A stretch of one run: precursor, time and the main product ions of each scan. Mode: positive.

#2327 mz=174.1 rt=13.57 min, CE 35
{157.1, 100%} | {131.0, 59%} | {127.0, 10%} | {132.1, 8%} | {156.1, 7%}

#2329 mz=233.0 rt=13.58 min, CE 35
{191.9, 100%} | {209.9, 33%} | {217.9, 13%} | {215.1, 9%} | {216.1, 9%} | {174.3, 8%} | {195.0, 6%} | {214.3, 5%} | {177.0, 5%}

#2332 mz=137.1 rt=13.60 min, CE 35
{90.0, 100%} | {91.1, 10%} | {120.0, 4%}

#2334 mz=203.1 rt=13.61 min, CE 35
{157.1, 100%} | {185.2, 5%}

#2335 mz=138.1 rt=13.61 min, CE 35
{91.1, 100%} | {120.1, 4%}

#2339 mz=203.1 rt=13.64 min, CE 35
{157.1, 100%}

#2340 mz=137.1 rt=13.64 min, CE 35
{90.0, 100%} | {91.1, 9%}

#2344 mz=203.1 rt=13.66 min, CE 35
{157.1, 100%}

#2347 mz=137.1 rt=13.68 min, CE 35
{90.0, 100%} | {91.1, 8%} | {120.0, 4%}

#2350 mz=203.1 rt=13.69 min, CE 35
{157.1, 100%}

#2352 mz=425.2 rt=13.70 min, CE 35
{382.3, 100%} | {409.2, 68%} | {364.2, 45%} | {338.2, 28%} | {381.2, 23%} | {170.1, 22%} | {408.4, 15%} | {152.1, 14%} | {346.4, 9%} | {363.4, 7%}
{383.4, 6%} | {339.2, 5%} | {134.1, 5%} | {337.3, 4%}

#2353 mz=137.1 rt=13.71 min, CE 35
{90.0, 100%} | {91.1, 8%} | {120.1, 5%}

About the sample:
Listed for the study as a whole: Medicago truncatula, blank sample
MS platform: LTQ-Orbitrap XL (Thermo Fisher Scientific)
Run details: treatment: 13C-labeled; organism: Medicago truncatula; tissue: shoot
Project: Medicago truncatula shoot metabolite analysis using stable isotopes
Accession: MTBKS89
